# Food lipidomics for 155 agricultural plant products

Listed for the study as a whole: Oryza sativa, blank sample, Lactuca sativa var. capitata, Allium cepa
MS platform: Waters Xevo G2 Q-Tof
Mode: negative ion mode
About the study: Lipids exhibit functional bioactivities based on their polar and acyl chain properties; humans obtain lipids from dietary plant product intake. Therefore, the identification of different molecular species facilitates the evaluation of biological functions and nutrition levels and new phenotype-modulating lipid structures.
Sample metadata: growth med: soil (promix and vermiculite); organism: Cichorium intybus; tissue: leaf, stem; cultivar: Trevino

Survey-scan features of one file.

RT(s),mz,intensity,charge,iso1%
360,137.006,2.1e2,-,-
360,685.460,2.1e2,-,-
360,886.694,1.6e2,-,-
361,910.676,6.1e2,-,-
361,182.841,3.7e2,-,-
361,669.437,3.6e2,-,-
361,983.723,2.7e2,-,-
363,437.436,5.9e2,-,-
363,134.036,1.6e2,-,-
364,899.685,2.2e2,-,-
366,842.583,3.0e2,1,71
366,201.957,2.4e2,-,-
366,666.643,2.4e2,-,-
367,703.616,3.3e2,-,-
367,732.625,3.2e2,-,-
367,107.027,1.8e2,-,-
368,730.640,2.3e2,-,-
368,697.471,2.1e2,-,-
368,884.676,5.8e2,-,-
368,914.678,2.8e2,-,-
368,672.462,2.2e2,-,-
368,766.616,2.0e2,-,-
368,702.615,5.2e2,-,-
368,752.656,3.0e2,-,-
368,430.629,1.9e2,-,-
369,876.658,6.0e2,-,-
369,911.631,2.1e2,-,-
369,797.673,1.9e2,-,-
369,670.435,1.8e2,-,-
370,807.614,6.5e2,-,-
370,423.411,1.7e2,-,-
371,741.643,4.2e2,-,-
371,1005.754,3.4e2,-,-
372,884.658,5.5e2,-,-
372,1297.160,5.2e2,-,-
372,715.631,2.8e2,-,-
372,142.882,2.4e2,-,-
372,716.607,1.9e2,-,-
372,1059.752,1.9e2,-,-
372,903.678,1.7e2,-,-
372,901.670,2.1e2,-,-
372,1299.171,1.8e2,-,-
373,761.576,3.4e2,1,69
373,1032.787,2.4e2,-,-
374,158.976,5.9e2,-,-
374,876.649,4.9e2,-,-
374,916.678,1.6e2,-,-
375,898.730,5.8e2,-,-
375,187.941,2.0e2,-,-
376,996.712,3.9e2,-,-
376,936.708,3.8e2,-,-
376,826.626,3.7e2,-,-
376,134.038,2.0e2,-,-
376,872.558,1.8e2,-,-
376,589.510,3.5e2,-,-
376,873.645,3.4e2,-,-
376,878.642,3.1e2,-,-
376,937.630,2.8e2,-,-
376,691.438,2.4e2,-,-
376,946.728,2.3e2,-,-
376,894.675,2.0e2,-,-
376,670.455,1.8e2,-,-
376,857.607,1.5e2,-,-
376,939.534,2.1e2,-,-
377,601.525,6.5e2,-,-
377,877.658,6.4e2,-,-
377,861.635,3.2e2,-,-
377,902.671,2.9e2,-,-
377,1055.786,2.6e2,-,-
377,514.487,2.4e2,-,-
377,142.882,1.7e2,-,-
378,888.690,5.7e2,-,-
378,697.475,5.1e2,-,-
378,937.539,2.7e2,-,-
379,1057.757,3.6e2,-,-
380,669.449,4.5e2,-,-
380,842.590,4.0e2,1,72
380,673.471,3.3e2,-,-
380,877.637,3.2e2,-,-
380,124.052,1.9e2,-,-
380,1080.777,1.7e2,1,79
380,1439.899,1.6e2,-,-
381,743.646,1.8e2,-,-
381,773.662,6.3e2,1,45
382,523.500,6.7e2,-,-
382,696.463,4.8e2,-,-
382,575.500,4.2e2,-,-
382,615.532,3.1e2,-,-
382,698.484,2.1e2,-,-
382,911.696,4.7e2,-,-
382,968.517,3.8e2,-,-
382,726.658,3.0e2,-,-
382,884.645,2.9e2,-,-
382,514.493,2.2e2,-,-
382,1442.883,2.2e2,-,-
382,746.638,6.4e2,-,-
382,591.532,3.4e2,-,-
382,563.502,2.3e2,-,-
382,926.607,2.2e2,-,-
382,769.414,1.6e2,-,-
